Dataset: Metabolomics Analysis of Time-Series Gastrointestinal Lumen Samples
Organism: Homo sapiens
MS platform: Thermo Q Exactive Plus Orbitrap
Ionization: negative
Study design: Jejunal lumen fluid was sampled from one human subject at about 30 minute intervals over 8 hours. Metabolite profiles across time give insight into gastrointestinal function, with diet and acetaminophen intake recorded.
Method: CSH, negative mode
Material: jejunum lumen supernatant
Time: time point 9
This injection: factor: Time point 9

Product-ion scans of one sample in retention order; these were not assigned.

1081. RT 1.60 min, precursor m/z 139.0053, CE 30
mz:86.948 ab:4
mz:96.958 ab:100
mz:99.091 ab:4
mz:129.037 ab:4
mz:139.006 ab:22

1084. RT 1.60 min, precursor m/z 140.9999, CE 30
mz:93.727 ab:83
mz:127.225 ab:100

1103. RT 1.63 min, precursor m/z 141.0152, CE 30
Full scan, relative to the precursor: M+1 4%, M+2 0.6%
mz:76.497 ab:100

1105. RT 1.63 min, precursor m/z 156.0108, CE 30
mz:78.971 ab:2
mz:79.979 ab:2
mz:92.049 ab:50
mz:156.011 ab:100

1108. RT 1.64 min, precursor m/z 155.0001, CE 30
mz:154.910 ab:1
mz:154.946 ab:100
mz:154.975 ab:1

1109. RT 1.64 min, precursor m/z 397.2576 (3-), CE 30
mz:87.057 ab:10
mz:104.147 ab:10
mz:109.582 ab:12
mz:116.226 ab:11
mz:125.715 ab:10
mz:201.509 ab:16
mz:227.059 ab:10
mz:232.923 ab:14
mz:254.905 ab:100
mz:310.213 ab:13
mz:314.874 ab:70
mz:336.910 ab:20
mz:378.865 ab:19
mz:520.249 ab:12
mz:720.768 ab:12

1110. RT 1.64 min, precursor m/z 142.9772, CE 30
mz:125.217 ab:24
mz:140.372 ab:25
mz:142.977 ab:100

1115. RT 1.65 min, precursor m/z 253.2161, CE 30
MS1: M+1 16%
mz:253.154 ab:1
mz:253.216 ab:100
mz:253.265 ab:1
mz:253.280 ab:1
mz:253.295 ab:1

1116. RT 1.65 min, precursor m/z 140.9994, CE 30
mz:95.320 ab:100
mz:109.327 ab:82
mz:130.661 ab:85

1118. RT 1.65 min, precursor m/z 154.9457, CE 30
mz:72.991 ab:1
mz:154.946 ab:100

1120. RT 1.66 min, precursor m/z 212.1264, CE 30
mz:92.049 ab:31
mz:134.026 ab:6
mz:136.042 ab:24
mz:141.000 ab:35
mz:146.096 ab:54
mz:148.111 ab:100
mz:156.011 ab:24

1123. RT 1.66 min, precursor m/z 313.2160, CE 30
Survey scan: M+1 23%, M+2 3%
mz:313.129 ab:1
mz:313.216 ab:100
mz:313.328 ab:1

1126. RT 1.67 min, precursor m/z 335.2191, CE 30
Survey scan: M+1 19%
mz:161.023 ab:5
mz:253.216 ab:100
mz:335.219 ab:15

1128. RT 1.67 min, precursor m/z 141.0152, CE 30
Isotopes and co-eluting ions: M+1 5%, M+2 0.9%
mz:87.956 ab:93
mz:96.121 ab:100
mz:100.390 ab:98

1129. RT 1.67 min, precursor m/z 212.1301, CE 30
mz:92.049 ab:35
mz:134.027 ab:5
mz:136.042 ab:25
mz:141.000 ab:37
mz:146.096 ab:54
mz:148.111 ab:100
mz:156.011 ab:25

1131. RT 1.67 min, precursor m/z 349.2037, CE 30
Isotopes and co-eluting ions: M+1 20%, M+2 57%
mz:253.216 ab:100

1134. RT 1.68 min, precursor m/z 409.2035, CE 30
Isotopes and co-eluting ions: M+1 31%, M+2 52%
mz:197.771 ab:2
mz:285.777 ab:2
mz:313.216 ab:100
mz:391.233 ab:41

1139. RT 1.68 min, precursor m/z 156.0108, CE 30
mz:78.972 ab:1
mz:79.979 ab:4
mz:92.049 ab:47
mz:156.011 ab:100

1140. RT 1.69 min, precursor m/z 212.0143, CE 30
mz:92.049 ab:34
mz:136.042 ab:25
mz:141.000 ab:33
mz:146.096 ab:51
mz:148.111 ab:100
mz:156.011 ab:22
mz:212.011 ab:7

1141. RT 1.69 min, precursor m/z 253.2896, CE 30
mz:253.134 ab:1
mz:253.216 ab:100
mz:253.266 ab:1
mz:253.279 ab:1

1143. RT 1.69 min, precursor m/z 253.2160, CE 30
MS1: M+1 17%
mz:253.156 ab:1
mz:253.167 ab:1
mz:253.216 ab:100
mz:253.266 ab:1
mz:253.281 ab:1
mz:253.289 ab:1

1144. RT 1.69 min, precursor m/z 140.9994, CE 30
mz:72.928 ab:100
mz:86.555 ab:98

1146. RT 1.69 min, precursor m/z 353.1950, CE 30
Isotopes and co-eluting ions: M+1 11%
mz:78.964 ab:6
mz:98.970 ab:80
mz:100.985 ab:3
mz:179.035 ab:4
mz:188.938 ab:4
mz:191.055 ab:16
mz:206.948 ab:4
mz:252.914 ab:6
mz:253.216 ab:100
mz:253.246 ab:3
mz:254.219 ab:4
mz:270.924 ab:6

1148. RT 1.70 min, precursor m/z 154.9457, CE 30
mz:113.048 ab:1
mz:154.946 ab:100

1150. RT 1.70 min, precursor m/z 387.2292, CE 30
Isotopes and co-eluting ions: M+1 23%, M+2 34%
mz:95.069 ab:76
mz:112.947 ab:78
mz:129.874 ab:74
mz:141.016 ab:100
mz:166.807 ab:96
mz:222.936 ab:100
mz:285.913 ab:89
mz:288.227 ab:82

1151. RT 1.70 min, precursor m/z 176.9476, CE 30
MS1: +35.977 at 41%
mz:94.979 ab:7
mz:156.941 ab:100
mz:158.937 ab:8
mz:176.947 ab:17

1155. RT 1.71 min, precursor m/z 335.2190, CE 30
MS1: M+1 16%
mz:161.023 ab:3
mz:253.216 ab:100
mz:335.218 ab:12

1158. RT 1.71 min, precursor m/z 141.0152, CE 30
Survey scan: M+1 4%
mz:71.298 ab:64
mz:87.929 ab:66
mz:123.334 ab:62
mz:141.019 ab:100

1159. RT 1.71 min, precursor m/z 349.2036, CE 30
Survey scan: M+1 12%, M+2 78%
mz:253.216 ab:100
mz:253.247 ab:2

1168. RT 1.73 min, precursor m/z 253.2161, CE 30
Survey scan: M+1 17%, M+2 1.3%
mz:253.216 ab:100
mz:253.279 ab:1

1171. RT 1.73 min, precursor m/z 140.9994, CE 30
mz:70.075 ab:95
mz:76.009 ab:86
mz:84.991 ab:98
mz:99.122 ab:87
mz:116.003 ab:100
mz:121.165 ab:99
mz:127.037 ab:98
mz:134.122 ab:93
mz:135.018 ab:99

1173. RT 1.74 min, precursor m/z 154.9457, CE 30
mz:154.915 ab:1
mz:154.946 ab:100
mz:154.984 ab:1

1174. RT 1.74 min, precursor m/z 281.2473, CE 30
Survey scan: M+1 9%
mz:281.247 ab:100

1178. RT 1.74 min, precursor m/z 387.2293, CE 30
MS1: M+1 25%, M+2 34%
mz:71.469 ab:57
mz:76.191 ab:46
mz:77.332 ab:60
mz:81.999 ab:53
mz:82.473 ab:51
mz:86.747 ab:51
mz:163.561 ab:60
mz:191.309 ab:67
mz:199.116 ab:79
mz:199.133 ab:100
mz:205.603 ab:56

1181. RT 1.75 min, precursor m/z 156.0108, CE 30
mz:78.972 ab:1
mz:79.980 ab:2
mz:92.049 ab:48
mz:156.011 ab:100

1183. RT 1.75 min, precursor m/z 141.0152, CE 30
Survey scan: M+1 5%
mz:79.299 ab:100
mz:114.647 ab:80
mz:120.649 ab:78

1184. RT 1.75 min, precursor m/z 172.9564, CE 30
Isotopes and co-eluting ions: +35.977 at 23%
mz:154.946 ab:100
mz:172.956 ab:19

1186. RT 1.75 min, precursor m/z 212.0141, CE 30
mz:92.049 ab:34
mz:134.026 ab:6
mz:136.042 ab:27
mz:141.000 ab:35
mz:146.096 ab:49
mz:148.111 ab:100
mz:156.011 ab:20

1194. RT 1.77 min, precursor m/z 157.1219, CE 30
mz:93.052 ab:5
mz:96.975 ab:10
mz:98.938 ab:4
mz:113.925 ab:28
mz:151.166 ab:3
mz:157.122 ab:100

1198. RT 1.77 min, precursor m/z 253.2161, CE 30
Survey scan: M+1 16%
mz:253.155 ab:1
mz:253.216 ab:100
mz:253.296 ab:1

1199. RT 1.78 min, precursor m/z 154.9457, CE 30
mz:88.899 ab:1
mz:98.888 ab:1
mz:154.946 ab:100

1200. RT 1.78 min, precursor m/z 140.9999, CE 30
mz:98.811 ab:100

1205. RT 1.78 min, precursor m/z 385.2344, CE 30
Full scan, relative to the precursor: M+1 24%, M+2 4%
mz:259.241 ab:8
mz:303.232 ab:100
mz:385.235 ab:16

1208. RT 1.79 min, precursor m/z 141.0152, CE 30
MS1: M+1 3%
mz:70.666 ab:94
mz:73.503 ab:83
mz:78.078 ab:100
mz:129.873 ab:88

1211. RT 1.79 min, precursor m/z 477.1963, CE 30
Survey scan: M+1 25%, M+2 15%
mz:154.946 ab:69
mz:172.956 ab:100
mz:303.231 ab:52

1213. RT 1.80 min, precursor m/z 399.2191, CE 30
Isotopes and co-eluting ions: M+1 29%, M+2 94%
mz:72.991 ab:3
mz:259.241 ab:3
mz:303.232 ab:100
mz:316.869 ab:3

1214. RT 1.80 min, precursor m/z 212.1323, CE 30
mz:92.049 ab:28
mz:134.026 ab:7
mz:136.042 ab:25
mz:141.000 ab:31
mz:146.096 ab:45
mz:148.112 ab:100
mz:156.011 ab:18

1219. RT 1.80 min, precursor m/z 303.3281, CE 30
mz:83.049 ab:4
mz:205.195 ab:22
mz:231.211 ab:12
mz:259.242 ab:100
mz:285.221 ab:17

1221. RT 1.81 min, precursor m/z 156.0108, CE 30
mz:78.972 ab:1
mz:79.980 ab:2
mz:92.049 ab:46
mz:156.011 ab:100

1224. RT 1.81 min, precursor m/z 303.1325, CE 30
mz:198.242 ab:4
mz:205.195 ab:19
mz:231.210 ab:5
mz:259.242 ab:100
mz:259.272 ab:5
mz:285.221 ab:11

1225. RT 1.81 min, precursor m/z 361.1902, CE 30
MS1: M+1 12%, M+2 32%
mz:196.935 ab:6
mz:303.231 ab:58
mz:304.218 ab:11
mz:361.190 ab:100

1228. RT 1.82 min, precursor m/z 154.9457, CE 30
mz:72.991 ab:1
mz:154.946 ab:100

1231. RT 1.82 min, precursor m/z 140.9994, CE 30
mz:79.554 ab:100

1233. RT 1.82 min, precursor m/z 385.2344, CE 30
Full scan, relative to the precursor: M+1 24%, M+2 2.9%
mz:259.241 ab:9
mz:303.232 ab:100
mz:385.234 ab:17

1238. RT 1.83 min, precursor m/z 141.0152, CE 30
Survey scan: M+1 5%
mz:72.169 ab:92
mz:95.137 ab:84
mz:95.834 ab:82
mz:106.447 ab:85
mz:107.810 ab:88
mz:136.619 ab:81
mz:141.019 ab:100

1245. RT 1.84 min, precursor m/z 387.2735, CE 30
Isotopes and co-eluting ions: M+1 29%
mz:222.933 ab:93
mz:224.816 ab:78
mz:237.289 ab:76
mz:248.900 ab:84
mz:305.236 ab:100

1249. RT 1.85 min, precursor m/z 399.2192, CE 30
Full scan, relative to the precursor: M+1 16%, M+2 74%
mz:99.076 ab:23
mz:293.199 ab:24
mz:303.231 ab:100
mz:316.869 ab:25

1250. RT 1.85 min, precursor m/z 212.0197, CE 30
mz:92.049 ab:32
mz:136.042 ab:24
mz:141.000 ab:34
mz:146.096 ab:47
mz:148.112 ab:100
mz:156.011 ab:24

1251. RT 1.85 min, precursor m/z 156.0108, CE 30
mz:78.972 ab:2
mz:79.980 ab:5
mz:92.049 ab:48
mz:156.011 ab:100

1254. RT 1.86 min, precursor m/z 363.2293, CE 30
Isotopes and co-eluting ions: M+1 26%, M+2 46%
mz:85.441 ab:50
mz:201.271 ab:100
mz:219.841 ab:53
mz:280.903 ab:52

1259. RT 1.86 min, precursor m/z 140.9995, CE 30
mz:124.237 ab:90
mz:125.857 ab:92
mz:129.389 ab:100

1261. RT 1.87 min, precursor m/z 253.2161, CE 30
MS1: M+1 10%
mz:131.044 ab:2
mz:253.216 ab:100

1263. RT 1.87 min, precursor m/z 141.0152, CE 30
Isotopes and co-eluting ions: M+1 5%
mz:73.886 ab:75
mz:80.627 ab:85
mz:115.484 ab:80
mz:115.919 ab:69
mz:141.019 ab:100
